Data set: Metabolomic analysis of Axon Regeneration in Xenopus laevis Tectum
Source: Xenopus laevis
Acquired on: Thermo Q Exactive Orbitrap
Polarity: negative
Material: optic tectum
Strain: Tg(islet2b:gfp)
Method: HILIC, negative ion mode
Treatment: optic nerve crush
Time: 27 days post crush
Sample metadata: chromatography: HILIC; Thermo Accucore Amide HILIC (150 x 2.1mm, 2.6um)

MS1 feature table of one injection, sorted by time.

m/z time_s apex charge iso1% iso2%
262.9764 687 2.9e3 - - -
82.9528 687 1.9e3 - - -
87.7238 687 1.1e3 - - -
635.5006 689 8.7e2 - - -
82.9707 690 3.0e4 - - -
92.0058 690 2.1e4 - - -
102.9557 690 2.1e4 - - -
119.0339 690 1.2e4 - - -
84.9499 690 1.0e4 - - -
134.8638 690 7.9e3 - - -
129.9748 690 2.7e3 - - -
70.6482 690 5.5e2 - - -
82.9529 694 3.1e4 - - -
174.9554 695 3.6e4 - - -
208.9343 695 3.6e4 - - -
158.8459 695 2.1e4 - - -
134.8651 695 1.6e4 - - -
159.8444 695 1.6e4 - - -
210.9314 695 1.5e4 - - -
127.0003 695 1.5e4 - - -
242.9435 695 9.9e3 - - -
168.8355 695 8.6e3 - - -
248.9606 695 7.8e3 - - -
170.9436 695 7.3e3 - - -
172.8296 695 5.6e3 - - -
286.9123 695 4.7e3 - - -
218.9632 695 2.9e3 - - -
172.8313 695 2.9e3 - - -
84.9499 698 1.8e4 - - -
105.9593 699 6.2e3 - - -
422.2305 699 1.4e3 - - -
158.8459 702 3.0e4 - - -
218.0933 702 2.6e4 - - -
94.9894 702 2.1e4 - - -
119.0339 702 2.1e4 - - -
188.9713 702 2.1e4 - - -
134.8639 702 2.0e4 - - -
170.8702 702 1.4e4 - - -
190.9280 702 1.3e4 - - -
172.8673 702 1.2e4 - - -
158.9903 702 8.5e3 - - -
189.9311 702 7.1e3 - - -
96.9864 702 6.0e3 - - -
421.2272 702 5.6e3 - - -
89.0232 702 5.4e3 - - -
202.9871 702 5.4e3 - - -
186.8831 702 3.6e3 - - -
196.9465 702 3.4e3 - - -
194.9149 702 3.4e3 - - -
96.9589 702 2.9e3 - - -
324.9471 702 2.1e3 - - -
264.9346 702 2.1e3 - - -
87.7171 702 2.1e3 - - -
246.9306 702 1.9e3 - - -
193.9179 702 1.8e3 - - -
206.9442 702 1.8e3 - - -
230.8998 702 1.8e3 - - -
181.8993 702 1.6e3 - - -
383.1575 702 1.3e3 - - -
325.1847 702 8.7e2 - - -
161.8416 703 2.9e4 - - -
134.8645 703 2.9e4 - - -
180.9725 703 2.8e4 - - -
92.9268 703 2.3e4 - - -
128.9586 703 1.9e4 - - -
187.8605 703 1.9e4 - - -
127.0003 703 1.7e4 - - -
159.8444 703 1.6e4 - - -
94.9239 703 1.4e4 - - -
136.8622 703 1.2e4 - - -
107.9927 703 1.1e4 - - -
170.9436 703 9.4e3 - - -
248.9606 703 9.3e3 - - -
256.9196 703 6.4e3 - - -
140.9852 703 5.9e3 - - -
256.9594 703 5.8e3 - - -
194.9883 703 5.1e3 - - -
232.9147 703 4.6e3 - - -
137.0082 703 4.6e3 - - -
238.9317 703 4.0e3 - - -
166.9236 703 4.0e3 - - -
129.9748 703 3.9e3 - - -
211.0648 703 3.2e3 - - -
135.0749 703 3.0e3 - - -
156.8948 703 2.9e3 - - -
330.9640 703 2.6e3 - - -
142.9809 703 2.6e3 - - -
789.4876 703 2.2e3 - - -
87.7203 704 2.4e3 - - -
257.8194 706 3.1e4 - - -
134.8639 706 2.8e4 - - -
253.8270 706 2.0e3 - - -
102.9557 711 3.4e4 - - -
187.8604 711 3.0e4 - - -
189.8575 711 1.8e4 - - -
162.8341 711 3.1e3 - - -
180.9725 712 3.5e4 - - -
174.9555 712 3.4e4 - - -
134.8651 712 3.2e4 - - -
128.9586 712 3.0e4 - - -
119.0339 712 2.9e4 - - -
92.9268 712 2.5e4 - - -
258.0468 712 2.4e4 - - -
127.0003 712 2.4e4 - - -
255.8223 712 2.3e4 - - -
257.8194 712 2.2e4 - - -
136.8622 712 2.1e4 - - -
93.0068 712 1.9e4 - - -
164.9266 712 1.7e4 - - -
94.9239 712 1.6e4 - - -
94.9894 712 1.5e4 - - -
107.9927 712 1.3e4 - - -
248.9607 712 1.2e4 - - -
193.8152 712 1.1e4 - - -
170.9436 712 1.0e4 - - -
135.9701 712 9.8e3 - - -
259.8165 712 9.7e3 - - -
242.9436 712 9.6e3 - - -
140.9119 712 9.2e3 - - -
219.8551 712 9.1e3 - - -
221.8522 712 9.0e3 - - -
119.9459 712 8.2e3 - - -
136.8610 712 8.1e3 - - -
194.9883 712 7.8e3 - - -
210.9314 712 7.7e3 - - -
148.0066 712 7.5e3 - - -
381.1606 712 6.8e3 1 32 -
140.9852 712 6.7e3 - - -
154.8977 712 6.4e3 - - -
113.9879 712 6.2e3 - - -
129.9748 712 5.8e3 - - -
168.8356 712 4.9e3 - - -
126.8800 712 4.7e3 - - -
172.9407 712 4.7e3 - - -
96.9864 712 4.6e3 - - -
232.9148 712 4.5e3 - - -
138.8592 712 4.3e3 - - -
238.9318 712 3.9e3 - - -
172.8296 712 3.9e3 - - -
142.9089 712 3.8e3 - - -
316.9483 712 3.8e3 - - -
118.9297 712 3.7e3 - - -
87.7238 712 3.6e3 - - -
150.9408 712 3.5e3 - - -
264.9348 712 3.4e3 - - -
185.8652 712 3.4e3 - - -
171.8704 712 3.2e3 - - -
89.0232 712 3.2e3 - - -
250.1118 712 3.2e3 - - -
146.9651 712 3.0e3 - - -
152.8829 712 2.9e3 - - -
150.8858 712 2.8e3 - - -
130.9565 712 2.7e3 - - -
222.0803 712 2.6e3 - - -
209.9339 712 2.4e3 - - -
157.8713 712 2.4e3 - - -
159.8780 712 2.3e3 - - -
270.9752 712 2.0e3 - - -
121.9430 712 2.0e3 - - -
193.9180 712 1.8e3 - - -
87.7260 712 1.7e3 - - -
206.7889 712 1.4e3 - - -
261.8135 712 1.3e3 - - -
110.8979 712 1.1e3 - - -
170.8702 713 3.1e4 - - -
190.9280 713 2.7e4 - - -
204.9438 713 2.3e4 - - -
172.8673 713 2.2e4 - - -
201.8017 713 1.7e4 - - -
180.8991 713 1.4e4 - - -
184.8860 713 1.2e4 - - -
91.0041 713 1.2e4 - - -
202.9871 713 9.6e3 - - -
186.8831 713 9.2e3 - - -
421.2274 713 8.9e3 - - -
170.8326 713 8.4e3 - - -
189.9311 713 8.4e3 - - -
194.9149 713 8.3e3 - - -
256.9595 713 7.5e3 - - -
178.9424 713 7.3e3 - - -
186.1031 713 6.9e3 - - -
191.8546 713 6.1e3 - - -
203.9469 713 5.7e3 - - -
137.0082 713 5.6e3 - - -
146.9378 713 5.6e3 - - -
182.8962 713 5.4e3 - - -
262.9764 713 5.2e3 - - -
218.9596 713 5.2e3 - - -
169.8733 713 5.1e3 - - -
179.9022 713 4.7e3 - - -
248.8872 713 4.6e3 - - -
75.0075 713 4.5e3 - - -
209.8335 713 4.2e3 - - -
135.0749 713 4.2e3 - - -
196.9466 713 4.1e3 - - -
206.0126 713 4.0e3 - - -
172.9935 713 3.7e3 - - -
88.0028 713 3.7e3 - - -
206.9442 713 3.7e3 - - -
272.9320 713 3.5e3 - - -
96.9210 713 3.5e3 - - -
236.0961 713 3.3e3 - - -
91.0257 713 3.1e3 - - -
223.8493 713 2.7e3 - - -
218.9633 713 2.5e3 - - -
265.1483 713 2.4e3 - - -
203.7987 713 2.2e3 - - -
284.0811 713 2.2e3 - - -
307.9611 713 2.2e3 - - -
169.9281 713 2.1e3 - - -
181.8993 713 2.0e3 - - -
91.0066 713 1.9e3 - - -
87.7221 713 1.8e3 - - -
177.8442 713 1.4e3 - - -
121.0285 713 1.3e3 - - -
125.8985 713 1.3e3 - - -
224.0772 713 1.3e3 - - -
208.8265 713 1.2e3 - - -
300.0937 713 1.2e3 - - -
212.9789 714 3.7e3 - - -
188.8970 716 9.2e3 - - -
167.9310 716 8.1e3 - - -
190.8941 716 6.8e3 - - -
164.8992 716 2.0e3 - - -
993.9052 716 1.1e3 - - -
244.9855 717 4.2e3 - - -
87.7192 717 1.6e3 - - -
84.9499 718 3.0e4 - - -
344.9794 718 4.4e3 - - -
144.9909 718 2.7e3 - - -
87.7197 718 1.7e3 - - -
789.4676 718 1.3e3 - - -
249.0994 718 7.3e2 - - -
187.8606 719 2.5e4 - - -
162.9021 719 2.6e3 - - -
126.9040 719 1.5e3 - - -
210.8236 719 9.9e2 - - -
87.7171 721 2.2e3 - - -
286.0813 722 2.0e4 - - -
178.9767 722 5.1e3 - - -
68.9944 722 3.4e3 - - -
166.9149 724 2.7e3 - - -
123.9010 724 2.6e3 - - -
298.0967 724 2.5e3 - - -
157.8714 724 2.2e3 - - -
789.4793 725 1.8e3 - - -
107.9927 726 4.6e3 - - -
174.9554 727 1.8e4 - - -
248.8871 727 3.7e3 - - -
256.9593 727 1.7e3 - - -
257.9193 727 1.5e3 - - -
168.9886 727 1.3e3 - - -
87.7219 727 1.3e3 - - -
82.9707 728 3.2e4 - - -
92.0058 728 3.2e4 - - -
134.8649 728 2.3e4 - - -
190.9280 728 2.2e4 - - -
180.9724 728 2.0e4 - - -
170.8702 728 1.9e4 - - -
128.9586 728 1.8e4 - - -
172.8672 728 1.4e4 - - -
93.0067 728 1.3e4 - - -
119.0339 728 9.3e3 - - -
94.9893 728 6.4e3 - - -
105.9593 728 4.5e3 - - -
91.0006 728 4.3e3 - - -
137.0082 728 4.0e3 - - -
94.9239 728 3.6e3 - - -
160.8376 728 3.2e3 - - -
208.8264 728 1.7e3 - - -
260.1407 728 8.6e2 - - -
255.8222 729 1.5e4 - - -
439.6846 729 2.1e3 - - -
162.9816 731 3.3e3 - - -
182.9880 731 2.4e3 - - -
140.9851 731 2.3e3 - - -
156.0559 731 1.9e3 - - -
114.9888 731 1.9e3 - - -
87.7214 731 1.6e3 - - -
294.9824 731 1.6e3 - - -
182.8994 731 9.9e2 - - -
134.8651 732 3.6e4 - - -
190.9279 732 2.8e4 - - -
92.0058 732 2.4e4 - - -
136.8620 732 2.4e4 - - -
170.8701 732 2.3e4 - - -
201.8016 732 2.2e4 - - -
286.0812 732 2.1e4 1 12 -
257.8193 732 1.7e4 - - -
204.9437 732 1.7e4 - - -
163.8387 732 1.6e4 - - -
172.8672 732 1.6e4 - - -
174.9554 732 1.6e4 - - -
255.8222 732 1.5e4 - - -
102.9557 732 1.3e4 - - -
158.9903 732 1.2e4 - - -
127.0002 732 1.2e4 - - -
248.9605 732 1.0e4 - - -
207.8364 732 1.0e4 - - -
193.8151 732 9.9e3 - - -
205.8393 732 9.9e3 - - -
186.1031 732 8.5e3 - - -
155.8733 732 7.3e3 - - -
200.1189 732 6.6e3 - - -
135.9700 732 6.2e3 - - -
381.1604 732 6.2e3 - - -
219.8551 732 6.2e3 - - -
186.8830 732 6.2e3 - - -
214.1347 732 5.9e3 - - -
236.0869 732 5.9e3 - - -
194.9148 732 5.8e3 - - -
191.8546 732 5.8e3 - - -
194.9882 732 4.8e3 - - -
211.0648 732 3.3e3 - - -
173.0844 732 3.2e3 - - -
228.9940 732 3.2e3 - - -
182.0219 732 2.6e3 - - -
157.8715 732 2.4e3 - - -
383.1576 732 2.4e3 - - -
305.9635 732 2.4e3 - - -
88.0028 732 2.3e3 - - -
270.0654 732 2.1e3 - - -
263.1152 732 2.0e3 - - -
128.9319 732 1.9e3 - - -
231.0709 732 1.8e3 - - -
89.0232 732 1.8e3 - - -
142.8957 732 1.6e3 - - -
789.4980 732 1.6e3 - - -
157.8622 732 1.5e3 - - -
277.1308 732 1.3e3 - - -
443.6788 732 1.3e3 - - -
789.4666 734 2.8e3 - - -
134.8651 737 3.5e4 - - -
170.8702 737 2.6e4 - - -
190.9280 737 2.6e4 - - -
172.8672 737 1.5e4 - - -
180.8991 737 1.2e4 - - -
248.9606 737 1.1e4 - - -
146.9377 737 6.5e3 - - -
206.9441 737 3.7e3 - - -
192.9284 737 2.8e3 - - -
188.9326 737 1.8e3 - - -
189.8576 738 3.6e4 - - -
136.8622 738 2.6e4 - - -
180.9725 738 2.3e4 - - -
166.8325 738 2.0e4 - - -
128.9586 738 1.6e4 - - -
163.8388 738 1.3e4 - - -
127.0003 738 1.2e4 - - -
136.8610 738 1.0e4 - - -
119.0339 738 8.7e3 - - -
189.9311 738 7.8e3 - - -
194.9149 738 6.2e3 - - -
194.9883 738 6.1e3 - - -
214.1347 738 4.2e3 - - -
123.9011 738 4.0e3 - - -
179.9021 738 3.3e3 - - -
330.9641 738 2.7e3 - - -
221.8003 738 1.2e3 - - -
125.8989 738 1.2e3 - - -
223.7983 738 9.3e2 - - -
87.7210 741 1.3e3 - - -
235.0836 742 2.8e4 - - -
218.0932 742 2.4e4 - - -
189.8575 742 2.4e4 - - -
84.9499 742 2.1e4 - - -
134.8651 742 1.9e4 - - -
158.8459 742 1.7e4 - - -
210.0614 742 1.4e4 - - -
258.0467 742 1.4e4 - - -
170.8701 742 9.4e3 - - -
82.9706 742 9.2e3 - - -
161.8416 742 8.1e3 - - -
255.8222 742 6.1e3 - - -
180.8990 742 5.1e3 - - -
214.1347 742 3.8e3 - - -
107.9927 742 3.7e3 - - -
135.9700 742 3.4e3 - - -
87.7178 747 1.3e3 - - -
87.7209 751 1.4e3 - - -
158.8460 753 3.3e4 - - -
170.8702 753 2.3e4 - - -
180.9725 753 2.0e4 - - -
105.0182 753 1.6e4 - - -
80.9736 753 9.9e3 - - -
127.0003 753 9.6e3 - - -
248.9607 753 8.9e3 - - -
102.9557 753 4.8e3 - - -
194.9883 753 3.7e3 - - -
200.1189 753 3.2e3 - - -
186.1031 753 2.8e3 - - -
91.8757 753 1.2e3 - - -
136.8622 754 2.6e4 - - -
235.0837 754 2.3e4 - - -
201.8017 754 2.3e4 - - -
286.0813 754 1.9e4 - - -
218.0933 754 1.6e4 - - -
207.8364 754 1.0e4 - - -
221.8522 754 9.0e3 - - -
205.8393 754 8.9e3 - - -
